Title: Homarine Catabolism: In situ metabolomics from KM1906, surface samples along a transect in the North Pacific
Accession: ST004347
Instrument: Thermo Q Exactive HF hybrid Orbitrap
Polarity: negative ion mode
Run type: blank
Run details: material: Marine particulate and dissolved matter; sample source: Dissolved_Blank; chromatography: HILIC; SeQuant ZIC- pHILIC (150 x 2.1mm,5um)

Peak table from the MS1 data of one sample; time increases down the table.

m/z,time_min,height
92.024,1.11,1.8e5
65.013,1.11,1.7e5
81.045,1.11,1.2e5
136.051,1.11,9.6e4
95.024,1.11,8.7e4
238.128,1.11,7.6e4
138.066,1.11,6.9e4
66.009,1.11,6.2e4
163.062,1.11,5.8e4
249.150,1.11,5.5e4
91.029,1.13,2.3e5
132.056,1.13,2.0e5
145.051,1.13,1.5e5
227.121,1.13,9.6e4
258.921,1.14,9.4e4
150.066,1.14,9.3e4
122.071,1.14,9.0e4
122.035,1.14,6.4e4
127.075,1.14,4.8e4
183.102,1.19,8.0e4
170.996,1.19,5.6e4
144.975,1.19,5.2e4
212.131,1.24,1.8e5
310.902,1.24,1.6e5
61.969,1.25,7.0e4
68.013,1.27,1.3e5
92.024,1.27,1.2e5
111.019,1.27,6.4e4
234.932,1.29,1.1e5
155.946,1.30,7.9e4
249.977,1.32,1.8e5
256.236,1.33,1.9e5
174.954,1.33,1.6e5
227.114,1.33,1.0e5
107.035,1.35,3.4e5
132.056,1.35,2.6e5
134.035,1.35,1.0e5
136.051,1.36,9.2e4
183.102,1.36,4.7e4
169.098,1.38,7.3e4
337.331,1.38,5.5e4
99.044,1.38,5.0e4
123.965,1.38,4.4e4
109.941,1.39,1.1e5
325.184,1.39,6.1e4
107.049,1.39,5.8e4
215.082,1.41,7.7e4
143.070,1.42,7.7e4
435.957,1.42,6.2e4
239.060,1.44,7.7e4
280.953,1.44,6.7e4
117.018,1.44,6.7e4
91.021,1.46,3.1e5
301.129,1.46,2.2e5
113.060,1.46,5.2e4
165.040,1.47,1.3e5
292.892,1.47,1.1e5
63.999,1.49,1.4e5
77.968,1.49,1.0e5
114.019,1.51,7.8e4
239.129,1.52,2.4e5
213.186,1.52,2.4e5
82.040,1.52,1.8e5
227.202,1.52,1.8e5
212.979,1.52,1.5e5
224.056,1.52,1.3e5
225.150,1.54,2.2e5
309.171,1.54,1.3e5
195.139,1.55,2.4e5
91.980,1.61,2.9e5
211.133,1.64,3.4e5
61.115,1.67,3.4e5
85.028,1.70,2.9e5
183.138,1.72,2.9e5
157.086,1.75,1.8e5
191.107,1.76,2.5e5
235.121,1.76,2.0e5
165.091,1.76,1.4e5
173.118,1.78,2.7e5
310.902,1.78,1.8e5
241.145,1.78,1.4e5
211.097,1.78,1.4e5
139.075,1.78,1.2e5
109.941,1.78,1.1e5
181.086,1.79,1.0e5
63.999,1.81,1.4e5
125.060,1.81,1.0e5
196.170,1.82,3.0e5
181.123,1.82,1.1e5
117.018,1.82,1.0e5
71.013,1.82,9.9e4
163.076,1.84,2.5e5
145.123,1.84,1.9e5
293.176,1.84,1.6e5
227.202,1.84,1.2e5
112.998,1.85,1.1e5
151.076,1.85,9.5e4
168.049,1.87,1.1e5
197.118,1.87,9.5e4
162.959,1.87,8.5e4
